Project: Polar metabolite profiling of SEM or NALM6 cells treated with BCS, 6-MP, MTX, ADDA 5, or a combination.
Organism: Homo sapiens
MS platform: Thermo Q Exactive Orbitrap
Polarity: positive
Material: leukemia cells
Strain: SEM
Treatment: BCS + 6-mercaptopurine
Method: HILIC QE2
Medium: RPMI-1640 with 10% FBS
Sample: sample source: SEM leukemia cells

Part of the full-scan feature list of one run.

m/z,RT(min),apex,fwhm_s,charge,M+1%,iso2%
257.071,4.20,2.5e5,17,-,-,-
239.114,4.20,1.6e5,20,-,-,-
254.096,4.20,1.5e5,26,-,-,-
287.124,4.20,1.2e5,13,-,-,-
199.984,4.20,1.2e5,29,-,-,-
841.948,4.22,7.2e5,13,1,32,33
815.936,4.22,4.6e5,19,-,-,-
112.039,4.22,2.7e5,25,-,-,-
89.997,4.22,2.5e5,10,-,-,-
280.075,4.22,2.3e5,10,-,-,-
663.452,4.22,2.0e5,30,-,-,-
191.129,4.22,1.6e5,14,-,-,-
135.080,4.22,1.3e5,23,-,-,-
420.956,4.22,1.3e5,69,-,-,-
215.066,4.22,1.3e5,12,-,-,-
752.556,4.22,1.3e5,10,-,-,-
130.050,4.24,4.1e5,20,-,-,-
137.059,4.24,2.4e5,17,-,-,-
380.167,4.24,1.7e5,88,-,-,-
377.166,4.24,1.6e5,75,-,-,-
260.076,4.24,1.4e5,19,-,-,-
445.945,4.27,5.0e5,55,-,-,-
303.071,4.27,2.4e5,26,-,-,-
449.031,4.27,1.9e5,29,-,-,-
176.082,4.27,1.5e5,13,-,-,-
491.983,4.27,1.4e5,13,-,-,-
162.076,4.29,4.0e5,70,-,-,-
445.952,4.29,3.4e5,33,-,-,-
239.149,4.32,1.3e5,12,-,-,-
117.085,4.36,1.4e6,6,-,-,-
124.124,4.36,1.8e5,22,-,-,-
259.081,4.39,2.6e5,39,-,-,-
420.318,4.39,1.2e5,19,-,-,-
99.068,4.41,2.8e5,7,-,-,-
135.081,4.41,2.2e5,25,-,-,-
179.027,4.41,2.1e5,64,-,-,-
321.065,4.41,1.5e5,41,-,-,-
199.071,4.41,1.3e5,16,-,-,-
241.082,4.41,1.3e5,32,-,-,-
181.061,4.41,1.3e5,12,-,-,-
109.063,4.41,1.2e5,10,-,-,-
250.129,4.44,1.9e5,10,-,-,-
200.184,4.44,1.6e5,109,-,-,-
115.123,4.44,1.6e5,7,-,-,-
494.044,4.44,1.5e5,30,-,-,-
220.082,4.44,1.4e5,58,-,-,-
137.090,4.44,1.2e5,29,-,-,-
259.092,4.46,2.5e5,26,-,-,-
281.099,4.46,2.1e5,22,-,-,-
211.054,4.48,1.6e5,43,-,-,-
98.060,4.48,1.6e5,16,-,-,-
102.128,4.48,1.4e5,14,-,-,-
216.087,4.48,1.3e5,33,-,-,-
814.933,4.51,1.1e6,64,-,-,-
286.092,4.51,2.9e5,30,-,-,-
156.066,4.53,3.0e5,33,-,-,-
241.154,4.53,2.4e5,32,-,-,-
746.604,4.53,1.3e5,36,-,-,-
124.082,4.56,1.5e6,36,-,-,-
124.083,4.56,1.3e6,25,-,-,-
82.053,4.56,1.2e6,38,-,-,-
124.124,4.56,2.7e5,16,-,-,-
127.039,4.56,1.7e5,41,-,-,-
126.087,4.56,1.5e5,16,-,-,-
99.068,4.61,3.1e5,9,-,-,-
124.071,4.61,1.6e5,29,-,-,-
495.027,4.61,1.4e5,26,-,-,-
124.101,4.61,1.4e5,33,-,-,-
163.112,4.61,1.3e5,41,-,-,-
192.087,4.68,7.7e5,22,-,-,-
816.930,4.68,3.5e5,42,-,-,-
110.060,4.68,1.4e5,29,-,-,-
663.452,4.68,1.3e5,20,-,-,-
278.087,4.70,3.3e5,20,-,-,-
413.968,4.70,1.6e5,22,-,-,-
144.066,4.70,1.3e5,87,-,-,-
201.087,4.73,1.0e6,32,-,-,-
453.025,4.73,2.7e5,12,-,-,-
86.073,4.73,1.7e5,43,-,-,-
140.017,4.73,1.2e5,35,-,-,-
287.087,4.75,2.2e5,65,-,-,-
146.081,4.75,1.4e5,12,-,-,-
124.096,4.80,2.4e5,14,-,-,-
135.080,4.80,1.6e5,32,-,-,-
225.069,4.82,1.5e6,6,-,-,-
168.113,4.82,5.7e5,6,-,-,-
207.124,4.82,4.0e5,12,-,-,-
216.124,4.82,2.4e5,13,-,-,-
180.113,4.82,2.2e5,23,-,-,-
269.059,4.82,2.0e5,22,-,-,-
212.103,4.82,2.0e5,20,-,-,-
141.102,4.82,1.9e5,22,-,-,-
184.072,4.82,1.9e5,25,-,-,-
211.082,4.82,1.9e5,14,-,-,-
230.113,4.82,1.8e5,23,-,-,-
113.107,4.82,1.7e5,14,-,-,-
169.097,4.82,1.7e5,33,-,-,-
248.114,4.82,1.6e5,17,-,-,-
438.042,4.82,1.6e5,14,-,-,-
210.099,4.82,1.5e5,9,-,-,-
159.076,4.82,1.4e5,22,-,-,-
181.061,4.82,1.4e5,20,-,-,-
203.104,4.82,1.3e5,20,-,-,-
335.015,4.82,1.2e5,13,-,-,-
180.066,4.85,1.6e5,26,-,-,-
418.007,4.85,1.3e5,43,-,-,-
126.101,4.87,1.1e6,17,-,-,-
124.082,4.89,1.3e6,29,-,-,-
128.101,4.89,1.0e6,22,-,-,-
118.065,4.89,3.5e5,27,-,-,-
483.043,4.89,2.4e5,27,-,-,-
395.971,4.89,1.6e5,16,-,-,-
152.108,4.89,1.5e5,20,-,-,-
217.082,4.89,1.3e5,23,-,-,-
98.060,4.89,1.3e5,20,-,-,-
280.075,4.92,4.3e5,12,-,-,-
209.103,4.92,4.0e5,17,-,-,-
194.092,4.92,2.4e5,23,-,-,-
187.180,4.92,2.2e5,17,-,-,-
196.108,4.92,2.1e5,22,-,-,-
255.037,4.92,1.8e5,12,-,-,-
200.093,4.92,1.7e5,26,-,-,-
203.093,4.92,1.7e5,25,-,-,-
434.934,4.92,1.6e5,65,-,-,-
168.096,4.92,1.6e5,38,-,-,-
214.109,4.92,1.5e5,10,-,-,-
200.001,4.92,1.4e5,17,-,-,-
82.065,4.92,1.4e5,14,-,-,-
175.110,4.94,1.3e6,17,-,-,-
172.106,4.94,1.3e6,20,-,-,-
220.118,4.94,9.7e5,91,-,-,-
149.060,4.94,1.7e5,14,-,-,-
148.060,4.97,1.5e6,39,-,-,-
120.066,4.97,1.1e6,51,-,-,-
167.090,4.97,6.8e5,17,-,-,-
111.081,4.97,5.5e5,14,-,-,-
231.097,4.97,4.9e5,35,-,-,-
243.097,4.97,1.4e5,36,-,-,-
103.054,4.97,1.3e5,16,-,-,-
216.087,4.99,1.7e5,25,-,-,-
166.061,4.99,1.6e5,23,-,-,-
184.060,4.99,1.3e5,43,-,-,-
168.065,5.01,4.6e5,23,-,-,-
183.076,5.01,3.1e5,39,-,-,-
395.994,5.01,2.9e5,71,-,-,-
138.055,5.01,2.8e5,45,-,-,-
126.087,5.01,2.0e5,22,-,-,-
152.034,5.01,1.9e5,113,-,-,-
176.082,5.01,1.6e5,23,-,-,-
365.995,5.01,1.4e5,27,-,-,-
193.043,5.01,1.4e5,25,-,-,-
334.060,5.01,1.2e5,16,-,-,-
544.033,5.04,1.5e5,43,-,-,-
186.076,5.06,1.0e6,23,-,-,-
157.061,5.06,7.4e5,54,-,-,-
101.107,5.06,1.8e5,12,-,-,-
146.092,5.06,1.7e5,14,-,-,-
169.061,5.06,1.6e5,32,-,-,-
323.080,5.06,1.3e5,16,-,-,-
210.098,5.06,1.2e5,23,-,-,-
82.048,5.09,1.8e5,16,-,-,-
111.075,5.09,1.2e5,42,-,-,-
124.092,5.11,1.4e6,94,1,8,-
791.966,5.11,8.9e5,74,1,33,25
495.027,5.11,1.7e5,45,-,-,-
124.051,5.14,5.8e5,10,-,-,-
137.090,5.14,1.4e5,22,-,-,-
151.050,5.14,1.3e5,13,-,-,-
103.039,5.16,1.4e5,22,-,-,-
452.021,5.18,1.2e6,30,-,-,-
132.102,5.18,1.1e6,6,-,-,-
124.073,5.18,1.6e5,9,-,-,-
99.079,5.21,1.4e6,17,-,-,-
518.043,5.21,6.0e5,26,-,-,-
362.973,5.21,2.3e5,88,-,-,-
454.017,5.21,1.3e5,20,-,-,-
124.104,5.21,1.3e5,9,-,-,-
116.071,5.21,1.2e5,32,-,-,-
202.071,5.23,9.2e5,22,-,-,-
346.978,5.23,1.4e5,32,-,-,-
663.452,5.23,1.4e5,25,-,-,-
270.102,5.23,1.2e5,16,-,-,-
88.076,5.28,1.3e6,22,-,-,-
155.081,5.33,6.9e5,25,-,-,-
99.068,5.33,2.4e5,6,-,-,-
135.080,5.33,1.6e5,32,-,-,-
111.055,5.35,1.4e6,19,1,7,-
414.028,5.35,3.7e5,56,-,-,-
146.092,5.35,1.5e5,7,-,-,-
189.087,5.35,1.3e5,23,-,-,-
129.066,5.38,8.7e5,16,-,-,-
146.980,5.38,1.3e5,45,-,-,-
135.080,5.40,1.5e5,19,-,-,-
354.987,5.40,1.3e5,61,-,-,-
414.042,5.43,2.2e5,23,-,-,-
528.074,5.43,1.7e5,22,-,-,-
130.159,5.45,3.8e5,16,-,-,-
200.176,5.45,1.4e5,19,-,-,-
99.068,5.47,3.2e5,14,-,-,-
188.055,5.50,2.1e5,19,-,-,-
306.263,5.50,1.5e5,134,-,-,-
109.063,5.50,1.4e5,41,-,-,-
89.997,5.52,5.2e5,45,-,-,-
275.123,5.52,3.5e5,61,-,-,-
87.100,5.52,1.8e5,22,-,-,-
182.045,5.52,1.6e5,41,-,-,-
103.500,5.52,1.5e5,80,-,-,-
138.116,5.55,3.2e5,19,-,-,-
455.032,5.55,3.0e5,48,-,-,-
229.082,5.55,2.1e5,20,-,-,-
477.016,5.55,1.9e5,61,-,-,-
255.037,5.55,1.6e5,10,-,-,-
211.071,5.57,5.4e5,23,-,-,-
247.092,5.57,3.2e5,17,-,-,-
209.056,5.57,3.0e5,55,-,-,-
437.021,5.57,2.0e5,10,-,-,-
413.976,5.59,6.1e5,80,-,-,-
396.979,5.59,2.4e5,59,-,-,-
422.011,5.59,1.9e5,78,-,-,-
380.984,5.59,1.8e5,100,-,-,-
257.022,5.59,1.2e5,43,-,-,-
204.123,5.62,8.8e5,38,1,11,-
124.051,5.62,5.0e5,14,-,-,-
520.059,5.62,2.9e5,20,-,-,-
401.984,5.62,1.5e5,17,-,-,-
367.005,5.64,1.0e6,7,-,-,-
294.054,5.64,7.9e5,12,-,-,-
479.032,5.64,7.1e5,45,1,22,-
319.020,5.64,6.4e5,12,-,-,-
164.082,5.64,4.7e5,90,-,-,-
267.043,5.64,4.3e5,9,-,-,-
282.054,5.64,3.6e5,35,-,-,-
295.049,5.64,3.1e5,12,-,-,-
298.049,5.64,2.8e5,23,-,-,-
269.059,5.64,2.7e5,10,-,-,-
266.023,5.64,2.4e5,10,-,-,-
216.124,5.64,2.3e5,9,-,-,-
321.065,5.64,2.3e5,42,-,-,-
270.054,5.64,2.2e5,14,-,-,-
438.042,5.64,2.1e5,20,-,-,-
493.047,5.64,2.0e5,46,-,-,-
306.054,5.64,2.0e5,9,-,-,-
308.069,5.64,1.9e5,36,-,-,-
162.103,5.64,1.8e5,9,-,-,-
297.065,5.64,1.8e5,33,-,-,-
467.032,5.64,1.7e5,22,-,-,-
335.080,5.64,1.7e5,7,-,-,-
494.043,5.64,1.7e5,59,-,-,-
214.109,5.64,1.7e5,17,-,-,-
338.034,5.64,1.6e5,51,-,-,-
280.038,5.64,1.5e5,29,-,-,-
200.001,5.64,1.5e5,23,-,-,-
310.049,5.64,1.4e5,23,-,-,-
166.061,5.64,1.4e5,14,-,-,-
139.123,5.64,1.4e5,25,-,-,-
165.996,5.64,1.3e5,25,-,-,-
200.093,5.64,1.3e5,25,-,-,-
225.098,5.64,1.2e5,7,-,-,-
124.093,5.67,6.4e5,62,-,-,-
336.023,5.67,4.8e5,28,-,-,-
181.991,5.67,4.3e5,82,-,-,-
227.048,5.67,4.2e5,17,-,-,-
179.082,5.67,3.5e5,16,-,-,-
124.123,5.67,3.4e5,17,-,-,-
184.006,5.67,3.2e5,93,-,-,-
424.026,5.67,2.4e5,25,-,-,-
212.038,5.67,1.6e5,35,-,-,-
98.060,5.67,1.5e5,66,-,-,-
100.063,5.69,1.4e6,7,-,-,-
139.074,5.69,1.4e6,7,-,-,-
111.066,5.69,1.1e6,7,-,-,-
195.076,5.69,8.3e5,16,-,-,-
97.063,5.69,5.9e5,12,-,-,-
99.068,5.69,4.6e5,7,-,-,-
72.068,5.69,3.8e5,16,-,-,-
377.984,5.69,2.0e5,23,-,-,-
86.073,5.69,1.3e5,12,-,-,-
127.061,5.71,1.4e6,23,-,-,-
287.015,5.71,5.1e5,20,-,-,-
108.044,5.71,2.2e5,41,-,-,-
395.971,5.71,2.0e5,49,-,-,-
353.116,5.74,1.3e6,9,1,17,-
271.038,5.74,3.6e5,22,-,-,-
174.076,5.74,1.8e5,54,-,-,-
135.080,5.74,1.7e5,26,-,-,-
181.061,5.74,1.4e5,42,-,-,-
199.984,5.74,1.2e5,19,-,-,-
158.045,5.76,1.5e6,17,-,-,-
287.087,5.76,5.0e5,13,-,-,-
398.976,5.76,2.8e5,10,-,-,-
431.093,5.76,2.5e5,12,-,-,-
276.071,5.76,2.3e5,26,-,-,-
245.076,5.79,1.9e5,15,-,-,-
211.053,5.79,1.8e5,35,-,-,-
463.037,5.79,1.6e5,17,-,-,-
98.075,5.81,2.3e5,14,-,-,-
146.980,5.81,1.6e5,31,-,-,-
266.059,5.81,1.4e5,26,-,-,-
126.087,5.81,1.3e5,90,-,-,-
119.082,5.84,1.3e6,22,-,-,-
144.982,5.84,3.5e5,35,-,-,-
275.087,5.84,1.2e5,12,-,-,-
364.989,5.86,1.2e6,19,-,-,-
438.059,5.86,8.2e5,12,-,-,-
301.048,5.86,5.6e5,16,-,-,-
286.091,5.86,2.7e5,22,-,-,-
348.994,5.86,2.6e5,44,-,-,-
526.021,5.86,2.3e5,10,-,-,-
196.108,5.86,1.9e5,20,-,-,-
270.090,5.86,1.8e5,44,-,-,-
140.071,5.86,1.6e5,7,-,-,-
420.956,5.86,1.6e5,23,-,-,-
146.092,5.86,1.5e5,26,-,-,-
100.076,5.86,1.4e5,41,-,-,-
266.088,5.86,1.4e5,12,-,-,-
235.119,5.86,1.4e5,10,-,-,-
304.066,5.86,1.3e5,13,-,-,-
73.076,5.88,1.2e6,20,-,-,-
337.031,5.88,1.1e6,94,-,-,-
178.098,5.88,2.8e5,17,-,-,-
143.093,5.88,1.4e5,16,-,-,-
133.099,5.88,1.2e5,7,-,-,-
138.116,5.91,5.9e5,15,-,-,-
162.076,5.91,2.4e5,17,-,-,-
91.107,5.91,2.0e5,20,-,-,-
135.080,5.91,1.7e5,39,-,-,-
215.103,5.91,1.6e5,57,-,-,-
130.086,5.91,1.4e5,34,-,-,-
168.089,5.91,1.2e5,23,-,-,-
173.056,5.93,1.4e5,22,-,-,-
168.011,5.96,1.2e6,55,1,10,-
231.097,5.96,8.4e5,31,-,-,-
351.010,5.96,5.6e5,19,1,31,-
760.583,5.96,4.5e5,16,1,40,-
788.614,5.96,3.6e5,15,1,46,-
204.087,5.96,3.5e5,70,-,-,-
419.964,5.96,3.0e5,26,-,-,-
246.069,5.96,2.3e5,15,-,-,-
365.995,5.96,1.8e5,45,-,-,-
406.015,5.96,1.3e5,10,-,-,-
102.091,5.96,1.3e5,35,-,-,-
115.087,5.98,1.3e6,19,-,-,-
87.055,5.98,1.3e6,28,-,-,-
155.093,5.98,1.2e6,25,-,-,-
115.050,5.98,1.1e6,12,-,-,-
100.087,5.98,1.1e6,13,-,-,-
112.051,5.98,1.1e6,41,-,-,-
158.092,5.98,1.0e6,20,-,-,-
107.060,5.98,9.5e5,12,-,-,-
124.051,5.98,8.9e5,12,-,-,-
109.076,5.98,8.0e5,29,-,-,-
144.077,5.98,6.6e5,44,-,-,-
180.124,5.98,5.4e5,26,-,-,-
217.119,5.98,4.6e5,9,-,-,-
152.118,5.98,4.2e5,42,-,-,-
150.066,5.98,3.8e5,57,-,-,-
226.017,5.98,3.7e5,33,-,-,-
111.079,5.98,3.5e5,15,-,-,-
121.064,5.98,3.5e5,74,-,-,-
150.086,5.98,3.4e5,7,-,-,-
247.130,5.98,3.4e5,9,-,-,-
155.129,5.98,3.3e5,47,-,-,-
205.120,5.98,2.6e5,22,-,-,-
169.145,5.98,2.6e5,37,-,-,-
171.124,5.98,2.6e5,25,-,-,-
141.114,5.98,2.2e5,13,-,-,-
346.978,5.98,2.0e5,22,-,-,-
112.095,5.98,1.9e5,45,-,-,-
460.203,5.98,1.9e5,22,-,-,-
82.065,5.98,1.7e5,31,-,-,-
197.140,5.98,1.6e5,38,-,-,-
227.103,5.98,1.5e5,53,-,-,-
163.133,5.98,1.5e5,47,-,-,-
125.107,5.98,1.5e5,12,-,-,-
663.453,5.98,1.5e5,13,-,-,-
128.071,5.98,1.4e5,15,-,-,-
179.082,5.98,1.4e5,26,-,-,-
241.154,5.98,1.4e5,17,-,-,-
252.109,5.98,1.3e5,12,-,-,-
254.095,5.98,1.2e5,36,-,-,-
190.109,6.00,1.3e6,47,1,12,-
181.108,6.00,1.1e6,53,-,-,-
169.108,6.00,8.1e5,53,-,-,-
177.113,6.00,7.5e5,31,-,-,-
208.119,6.00,7.3e5,35,-,-,-
167.129,6.00,7.2e5,16,-,-,-
164.093,6.00,6.5e5,45,-,-,-
194.140,6.00,6.5e5,10,-,-,-
206.104,6.00,6.2e5,44,-,-,-
176.093,6.00,5.9e5,44,-,-,-
175.098,6.00,5.8e5,57,-,-,-
183.124,6.00,5.6e5,38,-,-,-
134.071,6.00,5.2e5,45,-,-,-
114.103,6.00,4.8e5,29,-,-,-
231.135,6.00,4.3e5,12,-,-,-
206.140,6.00,3.9e5,13,-,-,-
219.135,6.00,3.8e5,15,-,-,-
188.093,6.00,3.8e5,56,-,-,-
233.151,6.00,3.8e5,6,-,-,-
199.119,6.00,3.4e5,32,-,-,-
